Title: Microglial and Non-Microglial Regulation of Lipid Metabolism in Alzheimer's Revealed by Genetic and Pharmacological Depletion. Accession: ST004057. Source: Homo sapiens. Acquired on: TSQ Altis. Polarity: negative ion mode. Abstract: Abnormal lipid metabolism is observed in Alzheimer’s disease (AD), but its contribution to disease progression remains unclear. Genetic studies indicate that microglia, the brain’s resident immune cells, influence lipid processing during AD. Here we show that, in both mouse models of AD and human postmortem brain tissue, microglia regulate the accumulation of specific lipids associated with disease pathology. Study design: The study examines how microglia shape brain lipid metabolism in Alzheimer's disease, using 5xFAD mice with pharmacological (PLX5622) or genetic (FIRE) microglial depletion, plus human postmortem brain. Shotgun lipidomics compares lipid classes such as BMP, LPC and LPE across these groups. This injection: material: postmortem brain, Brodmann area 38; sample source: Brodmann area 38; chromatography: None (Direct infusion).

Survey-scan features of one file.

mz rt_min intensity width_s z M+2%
608.7 0.60 7.3e4 20 - -
646.3 0.60 6.4e4 10 - -
983.4 0.60 3.5e4 18 - -
874.7 0.61 1.0e5 18 - -
607.6 0.61 7.6e4 16 - -
902.2 0.61 4.9e4 6 - -
960.4 0.61 3.8e4 6 - -
994.3 0.61 3.6e4 4 - -
758.7 0.63 1.0e5 10 - -
672.6 0.63 9.7e4 10 - -
815.2 0.63 5.7e4 6 - -
931.7 0.63 4.4e4 8 - -
924.3 0.63 4.2e4 12 - -
937.3 0.63 3.6e4 8 - -
615.4 0.64 1.0e5 13 - -
605.4 0.64 8.6e4 30 - -
606.3 0.64 7.9e4 24 - -
604.8 0.64 6.3e4 7 - -
621.6 0.64 6.2e4 7 - -
871.4 0.64 6.1e4 10 - -
925.5 0.64 5.8e4 15 1 -
941.8 0.64 5.7e4 11 - -
639.7 0.64 5.5e4 4 - -
913.1 0.64 5.2e4 6 - -
940.7 0.64 4.8e4 12 1 -
935.5 0.64 4.8e4 19 - -
990.0 0.64 4.6e4 6 - -
997.3 0.64 3.7e4 11 1 -
631.7 0.64 3.7e4 9 - -
691.7 0.65 9.3e4 5 - -
681.0 0.65 7.3e4 11 - -
670.3 0.65 6.6e4 21 - -
661.7 0.65 5.7e4 10 - -
882.2 0.65 5.5e4 17 - -
966.5 0.65 4.7e4 5 - -
959.3 0.65 4.6e4 10 - -
976.8 0.65 4.0e4 7 - -
713.0 0.67 9.0e4 4 1 -
663.1 0.67 8.6e4 20 - -
787.8 0.67 7.9e4 5 - -
661.1 0.67 6.6e4 4 - -
651.8 0.67 6.4e4 10 - -
982.9 0.67 4.7e4 11 - -
917.3 0.67 4.0e4 13 - -
989.6 0.67 4.0e4 9 - -
925.2 0.67 3.4e4 10 - -
910.9 0.67 3.4e4 6 - -
703.3 0.68 8.8e4 3 - -
676.9 0.68 7.2e4 6 - -
757.7 0.68 6.0e4 5 - -
699.1 0.69 1.0e5 18 - -
623.8 0.69 7.2e4 17 - -
899.2 0.69 7.0e4 18 - -
637.9 0.69 6.9e4 19 - -
909.2 0.69 6.9e4 10 - -
857.0 0.69 6.4e4 12 - -
616.1 0.69 6.0e4 14 - -
881.6 0.71 7.4e4 12 - -
707.6 0.71 6.7e4 6 - -
801.4 0.71 6.3e4 34 - -
731.9 0.71 6.1e4 5 - -
663.5 0.71 5.5e4 10 - -
962.8 0.71 5.0e4 4 - -
625.5 0.71 4.1e4 5 - -
611.6 0.72 6.9e4 10 - -
704.5 0.72 6.6e4 6 - -
656.8 0.72 6.6e4 6 - -
927.6 0.72 6.4e4 10 1 -
652.8 0.72 5.8e4 12 - -
945.0 0.72 5.3e4 14 - -
912.8 0.72 5.2e4 9 - -
856.1 0.72 5.0e4 7 - -
946.5 0.72 4.0e4 5 - -
991.4 0.72 3.8e4 12 - -
981.4 0.72 3.2e4 14 - -
697.6 0.73 6.3e4 6 - -
879.3 0.73 6.2e4 16 - -
612.5 0.73 6.1e4 22 - -
715.8 0.73 6.0e4 9 - -
916.3 0.73 5.6e4 6 - -
897.8 0.73 4.4e4 12 - -
963.3 0.73 2.8e4 10 - -
638.9 0.75 8.8e4 9 - -
782.8 0.75 8.0e4 7 - -
666.1 0.75 7.0e4 3 - -
908.8 0.75 6.9e4 5 - -
958.6 0.75 6.3e4 9 - -
640.5 0.75 5.0e4 15 - -
994.6 0.75 4.3e4 14 - -
975.8 0.75 4.1e4 9 - -
938.0 0.75 3.6e4 8 - -
699.5 0.76 9.0e4 10 - -
652.4 0.76 8.6e4 13 - -
619.9 0.76 8.5e4 5 - -
633.3 0.76 7.9e4 14 - -
918.8 0.76 6.1e4 8 - -
606.6 0.76 5.7e4 5 - -
970.7 0.76 5.5e4 10 - -
867.1 0.76 5.2e4 8 - -
603.6 0.78 1.1e5 12 - -
